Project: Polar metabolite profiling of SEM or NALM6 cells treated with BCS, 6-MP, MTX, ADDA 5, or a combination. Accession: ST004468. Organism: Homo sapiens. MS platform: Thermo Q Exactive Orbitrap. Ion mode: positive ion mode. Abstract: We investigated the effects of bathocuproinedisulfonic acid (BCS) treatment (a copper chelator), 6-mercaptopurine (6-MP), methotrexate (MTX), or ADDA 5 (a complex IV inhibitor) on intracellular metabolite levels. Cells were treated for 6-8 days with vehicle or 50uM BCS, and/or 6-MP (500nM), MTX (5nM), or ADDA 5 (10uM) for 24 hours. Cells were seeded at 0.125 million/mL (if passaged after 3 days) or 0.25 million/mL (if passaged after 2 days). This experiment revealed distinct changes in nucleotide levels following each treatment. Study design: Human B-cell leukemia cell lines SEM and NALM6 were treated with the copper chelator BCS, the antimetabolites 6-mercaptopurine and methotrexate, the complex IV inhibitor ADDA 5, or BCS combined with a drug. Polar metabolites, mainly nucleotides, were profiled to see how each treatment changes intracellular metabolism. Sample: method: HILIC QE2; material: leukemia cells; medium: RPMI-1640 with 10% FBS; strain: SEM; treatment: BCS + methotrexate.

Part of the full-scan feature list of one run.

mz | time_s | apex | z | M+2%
107.065 | 577 | 2.2e5 | - | -
130.010 | 577 | 1.9e5 | - | -
216.063 | 579 | 9.6e5 | - | -
148.108 | 579 | 4.1e5 | - | -
166.026 | 579 | 4.1e5 | - | -
80.973 | 579 | 3.4e5 | - | -
538.134 | 579 | 3.2e5 | - | -
148.014 | 579 | 2.7e5 | - | -
191.164 | 579 | 2.3e5 | - | -
130.089 | 579 | 2.3e5 | - | -
80.049 | 579 | 1.7e5 | - | -
73.028 | 579 | 1.1e5 | - | -
184.139 | 580 | 1.1e6 | - | -
197.092 | 580 | 7.2e5 | - | -
110.057 | 580 | 6.6e5 | - | -
237.108 | 580 | 4.3e5 | - | -
156.042 | 580 | 3.6e5 | - | -
399.130 | 580 | 2.5e5 | - | -
97.028 | 580 | 1.8e5 | - | -
389.120 | 581 | 8.7e5 | - | -
71.073 | 581 | 4.6e5 | - | -
222.029 | 581 | 3.4e5 | - | -
604.059 | 581 | 2.4e5 | - | -
247.139 | 581 | 1.8e5 | - | -
395.160 | 583 | 3.5e5 | - | -
368.082 | 583 | 3.1e5 | - | -
115.039 | 583 | 2.4e5 | - | -
516.152 | 584 | 3.6e5 | - | -
263.054 | 584 | 3.1e5 | - | -
388.134 | 584 | 2.2e5 | - | -
90.091 | 584 | 2.1e5 | - | -
242.126 | 584 | 2.0e5 | - | -
163.112 | 584 | 1.5e5 | - | -
184.060 | 586 | 1.0e6 | - | -
298.096 | 586 | 6.0e5 | - | -
427.105 | 586 | 5.6e5 | - | -
166.062 | 586 | 5.1e5 | - | -
71.073 | 586 | 4.5e5 | - | -
174.076 | 586 | 2.3e5 | - | -
430.091 | 587 | 2.3e5 | - | -
184.034 | 587 | 1.8e5 | - | -
130.159 | 587 | 1.5e5 | - | -
710.116 | 589 | 6.1e5 | - | -
660.145 | 589 | 2.9e5 | - | -
584.145 | 589 | 2.7e5 | - | -
132.121 | 589 | 1.7e5 | - | -
267.061 | 589 | 1.5e5 | - | -
139.055 | 590 | 1.1e6 | - | -
691.136 | 590 | 5.6e5 | - | -
311.050 | 590 | 5.0e5 | - | -
116.034 | 590 | 3.0e5 | - | -
428.093 | 590 | 2.9e5 | - | -
530.054 | 590 | 2.5e5 | - | -
92.046 | 590 | 2.3e5 | - | -
159.076 | 590 | 2.2e5 | - | -
264.047 | 590 | 2.1e5 | - | -
146.165 | 590 | 1.7e5 | - | -
198.185 | 590 | 1.5e5 | - | -
421.335 | 590 | 1.4e5 | - | -
439.119 | 590 | 1.2e5 | - | -
136.060 | 592 | 6.0e5 | - | -
310.112 | 592 | 4.4e5 | - | -
184.045 | 592 | 3.4e5 | - | -
345.105 | 592 | 2.6e5 | - | -
204.044 | 592 | 1.7e5 | - | -
114.091 | 593 | 1.0e6 | - | -
188.103 | 593 | 3.5e5 | - | -
309.079 | 593 | 2.1e5 | - | -
199.144 | 593 | 1.8e5 | - | -
420.318 | 593 | 1.5e5 | - | -
157.134 | 593 | 1.5e5 | - | -
244.081 | 593 | 1.3e5 | - | -
184.089 | 595 | 5.2e5 | - | -
376.026 | 595 | 4.7e5 | - | -
454.119 | 595 | 3.6e5 | - | -
340.988 | 595 | 3.2e5 | - | -
336.140 | 595 | 2.5e5 | - | -
126.266 | 595 | 1.9e5 | - | -
178.159 | 595 | 1.6e5 | - | -
399.250 | 595 | 1.5e5 | - | -
376.098 | 596 | 7.8e5 | - | -
437.092 | 596 | 6.5e5 | - | -
560.078 | 596 | 5.7e5 | - | -
272.999 | 596 | 5.0e5 | - | -
279.082 | 596 | 3.3e5 | - | -
430.038 | 596 | 2.4e5 | - | -
398.082 | 596 | 2.1e5 | - | -
227.066 | 596 | 2.1e5 | - | -
177.033 | 596 | 2.0e5 | - | -
136.039 | 596 | 1.7e5 | - | -
264.107 | 596 | 1.6e5 | - | -
357.008 | 596 | 1.4e5 | - | -
275.075 | 596 | 1.2e5 | - | -
315.079 | 598 | 6.3e5 | - | -
981.141 | 598 | 5.9e5 | 1 | 32
505.100 | 598 | 5.0e5 | - | -
154.050 | 598 | 4.1e5 | - | -
441.059 | 598 | 3.7e5 | - | -
355.011 | 598 | 2.4e5 | - | -
433.091 | 598 | 2.4e5 | - | -
529.047 | 598 | 2.4e5 | - | -
356.086 | 598 | 2.0e5 | - | -
178.123 | 598 | 1.8e5 | - | -
243.061 | 598 | 1.6e5 | - | -
543.026 | 598 | 1.5e5 | - | -
362.032 | 598 | 1.3e5 | - | -
401.071 | 598 | 1.2e5 | - | -
102.091 | 598 | 1.2e5 | - | -
216.087 | 599 | 1.2e6 | 1 | -
413.064 | 599 | 6.7e5 | - | -
198.076 | 599 | 4.3e5 | - | -
345.034 | 599 | 4.0e5 | - | -
379.059 | 599 | 3.4e5 | - | -
382.145 | 599 | 2.6e5 | - | -
295.102 | 599 | 2.2e5 | - | -
124.039 | 599 | 1.5e5 | - | -
102.128 | 599 | 1.0e5 | - | -
649.093 | 600 | 1.2e6 | 1 | -
214.071 | 600 | 1.1e6 | - | -
180.066 | 600 | 9.7e5 | - | -
397.069 | 600 | 9.5e5 | 1 | -
184.048 | 600 | 2.5e5 | - | -
328.124 | 600 | 1.8e5 | - | -
173.201 | 600 | 1.3e5 | - | -
346.088 | 600 | 1.2e5 | - | -
377.166 | 600 | 1.2e5 | - | -
195.003 | 602 | 8.4e5 | - | -
162.055 | 602 | 6.5e5 | - | -
448.047 | 602 | 5.4e5 | - | -
431.075 | 602 | 5.0e5 | - | -
953.152 | 602 | 3.5e5 | 1 | -
480.079 | 602 | 2.6e5 | - | -
150.027 | 602 | 2.2e5 | - | -
494.125 | 602 | 1.6e5 | - | -
230.027 | 602 | 1.5e5 | - | -
760.582 | 602 | 1.3e5 | - | -
286.103 | 602 | 1.1e5 | - | -
118.065 | 602 | 1.1e5 | - | -
499.062 | 603 | 6.7e5 | 1 | -
158.154 | 603 | 5.7e5 | - | -
602.156 | 603 | 5.2e5 | 1 | -
489.114 | 603 | 5.1e5 | - | -
277.055 | 603 | 2.7e5 | - | -
187.024 | 603 | 2.5e5 | - | -
188.055 | 603 | 2.3e5 | - | -
311.108 | 603 | 1.9e5 | - | -
338.084 | 603 | 1.6e5 | - | -
134.060 | 603 | 1.6e5 | - | -
238.082 | 603 | 1.5e5 | - | -
170.081 | 603 | 1.4e5 | - | -
547.152 | 603 | 1.4e5 | - | -
233.085 | 603 | 1.3e5 | - | -
380.167 | 603 | 1.2e5 | - | -
172.141 | 603 | 1.2e5 | - | -
255.061 | 603 | 1.2e5 | - | -
344.108 | 603 | 1.1e5 | - | -
320.061 | 605 | 7.9e5 | - | -
292.113 | 605 | 5.3e5 | - | -
277.150 | 605 | 4.2e5 | - | -
280.102 | 605 | 3.2e5 | - | -
150.055 | 605 | 2.4e5 | - | -
306.263 | 605 | 2.3e5 | - | -
119.090 | 605 | 2.2e5 | - | -
124.087 | 605 | 1.9e5 | - | -
904.108 | 605 | 1.8e5 | - | -
378.068 | 605 | 1.6e5 | - | -
100.039 | 605 | 1.3e5 | - | -
279.118 | 605 | 1.1e5 | - | -
205.082 | 606 | 8.1e5 | - | -
339.069 | 606 | 4.5e5 | - | -
321.053 | 606 | 4.2e5 | - | -
450.018 | 606 | 3.4e5 | - | -
262.092 | 606 | 2.4e5 | - | -
143.034 | 606 | 1.9e5 | - | -
455.072 | 606 | 1.5e5 | - | -
176.082 | 606 | 1.3e5 | - | -
172.133 | 606 | 1.2e5 | - | -
327.008 | 606 | 1.2e5 | - | -
215.102 | 608 | 6.2e5 | - | -
391.134 | 608 | 4.2e5 | - | -
143.045 | 608 | 1.8e5 | - | -
450.004 | 608 | 1.6e5 | - | -
393.102 | 608 | 1.5e5 | - | -
130.159 | 608 | 1.3e5 | - | -
275.134 | 608 | 1.2e5 | - | -
245.113 | 609 | 1.1e6 | - | -
302.086 | 609 | 6.3e5 | 1 | -
259.092 | 609 | 6.1e5 | - | -
273.119 | 609 | 4.8e5 | - | -
121.069 | 609 | 4.1e5 | - | -
460.203 | 609 | 1.7e5 | - | -
147.092 | 609 | 1.4e5 | - | -
187.071 | 609 | 1.4e5 | - | -
270.102 | 609 | 1.0e5 | - | -
72.044 | 611 | 7.7e5 | - | -
773.150 | 611 | 5.0e5 | - | -
166.127 | 611 | 4.5e5 | - | -
315.058 | 611 | 3.0e5 | - | -
212.055 | 611 | 3.0e5 | - | -
965.097 | 611 | 1.8e5 | - | -
